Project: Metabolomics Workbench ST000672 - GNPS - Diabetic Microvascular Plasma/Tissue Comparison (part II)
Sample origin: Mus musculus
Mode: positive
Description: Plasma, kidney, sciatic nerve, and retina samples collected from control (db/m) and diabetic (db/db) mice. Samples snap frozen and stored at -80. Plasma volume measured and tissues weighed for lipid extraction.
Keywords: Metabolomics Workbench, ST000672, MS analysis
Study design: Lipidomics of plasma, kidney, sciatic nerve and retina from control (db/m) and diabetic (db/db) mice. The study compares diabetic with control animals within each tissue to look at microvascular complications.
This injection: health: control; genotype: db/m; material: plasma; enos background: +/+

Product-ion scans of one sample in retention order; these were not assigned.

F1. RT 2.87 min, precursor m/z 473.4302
```
- m_z: 88.0758 | abundance: 4
- m_z: 88.1128 | abundance: 100
- m_z: 473.4336 | abundance: 96
```

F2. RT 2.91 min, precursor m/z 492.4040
```
- m_z: 88.1122 | abundance: 3
- m_z: 88.1241 | abundance: 2
- m_z: 102.1283 | abundance: 64
- m_z: 251.0452 | abundance: 27
- m_z: 288.1749 | abundance: 4
- m_z: 307.1081 | abundance: 36
- m_z: 363.1744 | abundance: 89
- m_z: 363.2201 | abundance: 12
- m_z: 383.0570 | abundance: 7
- m_z: 411.0918 | abundance: 12
- m_z: 419.2357 | abundance: 78
- m_z: 430.3014 | abundance: 13
- m_z: 436.2373 | abundance: 8
- m_z: 457.3115 | abundance: 20
- m_z: 475.2710 | abundance: 15
- m_z: 475.2970 | abundance: 100
- m_z: 492.3975 | abundance: 24
```

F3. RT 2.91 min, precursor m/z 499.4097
```
- m_z: 59.0610 | abundance: 31
- m_z: 59.0688 | abundance: 25
- m_z: 88.1179 | abundance: 80
- m_z: 101.1152 | abundance: 16
- m_z: 223.0959 | abundance: 36
- m_z: 305.2303 | abundance: 28
- m_z: 321.2037 | abundance: 44
- m_z: 373.9666 | abundance: 31
- m_z: 373.9865 | abundance: 63
- m_z: 400.2610 | abundance: 65
- m_z: 404.0240 | abundance: 16
- m_z: 439.2804 | abundance: 85
- m_z: 481.4126 | abundance: 54
- m_z: 499.4094 | abundance: 100
```

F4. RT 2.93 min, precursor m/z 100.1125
```
- m_z: 53.0426 | abundance: 4
- m_z: 55.0573 | abundance: 100
- m_z: 59.0637 | abundance: 4
- m_z: 83.0872 | abundance: 92
- m_z: 100.1143 | abundance: 86
```

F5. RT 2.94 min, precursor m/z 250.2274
```
- m_z: 84.0831 | abundance: 5
- m_z: 101.0625 | abundance: 37
- m_z: 107.0579 | abundance: 15
- m_z: 124.0884 | abundance: 57
- m_z: 149.0363 | abundance: 18
- m_z: 166.1349 | abundance: 100
- m_z: 167.1234 | abundance: 26
- m_z: 171.1377 | abundance: 13
- m_z: 208.1660 | abundance: 14
- m_z: 208.1791 | abundance: 60
- m_z: 215.0914 | abundance: 36
- m_z: 215.1291 | abundance: 22
- m_z: 250.2295 | abundance: 60
```

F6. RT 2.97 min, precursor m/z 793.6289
```
- m_z: 220.1673 | abundance: 3
- m_z: 221.1754 | abundance: 28
- m_z: 222.1822 | abundance: 3
- m_z: 250.1773 | abundance: 29
- m_z: 266.1714 | abundance: 16
- m_z: 362.3044 | abundance: 12
- m_z: 406.2951 | abundance: 10
- m_z: 408.3087 | abundance: 100
- m_z: 793.6265 | abundance: 42
```

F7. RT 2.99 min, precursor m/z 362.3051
```
- m_z: 57.0734 | abundance: 5
- m_z: 71.0886 | abundance: 4
- m_z: 81.0761 | abundance: 2
- m_z: 97.1014 | abundance: 3
- m_z: 109.1004 | abundance: 4
- m_z: 123.1165 | abundance: 3
- m_z: 137.1322 | abundance: 2
- m_z: 241.9925 | abundance: 3
- m_z: 253.2481 | abundance: 21
- m_z: 271.2655 | abundance: 6
- m_z: 279.2081 | abundance: 2
- m_z: 327.2896 | abundance: 100
- m_z: 345.3003 | abundance: 70
- m_z: 362.3012 | abundance: 54
```

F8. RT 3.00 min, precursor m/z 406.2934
```
- m_z: 207.0303 | abundance: 1
- m_z: 248.1623 | abundance: 9
- m_z: 266.1689 | abundance: 23
- m_z: 268.9738 | abundance: 3
- m_z: 283.2607 | abundance: 22
- m_z: 297.0802 | abundance: 2
- m_z: 305.2154 | abundance: 3
- m_z: 389.3227 | abundance: 7
- m_z: 406.2969 | abundance: 100
```

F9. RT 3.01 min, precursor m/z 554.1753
```
- m_z: 73.0509 | abundance: 5
- m_z: 207.0290 | abundance: 14
- m_z: 223.0527 | abundance: 5
- m_z: 223.0667 | abundance: 23
- m_z: 266.9996 | abundance: 25
- m_z: 281.0537 | abundance: 29
- m_z: 297.0926 | abundance: 5
- m_z: 299.0625 | abundance: 2
- m_z: 341.0188 | abundance: 7
- m_z: 353.9486 | abundance: 2
- m_z: 355.0707 | abundance: 80
- m_z: 371.1039 | abundance: 100
- m_z: 503.1049 | abundance: 3
- m_z: 519.1348 | abundance: 11
- m_z: 537.1506 | abundance: 18
- m_z: 554.1763 | abundance: 31
```

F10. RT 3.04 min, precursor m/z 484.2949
```
- m_z: 99.0891 | abundance: 4
- m_z: 236.1272 | abundance: 4
- m_z: 264.1236 | abundance: 2
- m_z: 266.1421 | abundance: 20
- m_z: 282.1386 | abundance: 9
- m_z: 296.1571 | abundance: 5
- m_z: 312.1485 | abundance: 3
- m_z: 323.2275 | abundance: 100
- m_z: 326.1626 | abundance: 17
- m_z: 326.1785 | abundance: 6
- m_z: 341.2397 | abundance: 2
- m_z: 342.1583 | abundance: 5
- m_z: 364.2534 | abundance: 10
- m_z: 383.2481 | abundance: 18
- m_z: 383.2763 | abundance: 8
- m_z: 424.2698 | abundance: 6
- m_z: 424.3078 | abundance: 7
- m_z: 431.3945 | abundance: 3
- m_z: 449.3694 | abundance: 3
- m_z: 467.4020 | abundance: 3
- m_z: 484.3000 | abundance: 2
```

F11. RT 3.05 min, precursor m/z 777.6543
```
- m_z: 149.0241 | abundance: 5
- m_z: 176.1623 | abundance: 2
- m_z: 190.1754 | abundance: 3
- m_z: 204.1940 | abundance: 13
- m_z: 205.2019 | abundance: 13
- m_z: 206.2084 | abundance: 9
- m_z: 232.1900 | abundance: 4
- m_z: 233.1958 | abundance: 13
- m_z: 234.2043 | abundance: 67
- m_z: 244.1904 | abundance: 1
- m_z: 250.1993 | abundance: 30
- m_z: 279.1582 | abundance: 2
- m_z: 318.3350 | abundance: 4
- m_z: 346.3285 | abundance: 10
- m_z: 390.3221 | abundance: 9
- m_z: 391.2843 | abundance: 9
- m_z: 391.3345 | abundance: 2
- m_z: 392.2887 | abundance: 9
- m_z: 392.3360 | abundance: 55
- m_z: 777.6559 | abundance: 100
```

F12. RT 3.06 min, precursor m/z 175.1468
```
- m_z: 91.0639 | abundance: 16
- m_z: 91.0713 | abundance: 5
- m_z: 98.9640 | abundance: 11
- m_z: 118.0765 | abundance: 19
- m_z: 119.0890 | abundance: 25
- m_z: 133.0895 | abundance: 7
- m_z: 133.1057 | abundance: 7
- m_z: 147.1158 | abundance: 14
- m_z: 175.1439 | abundance: 100
```
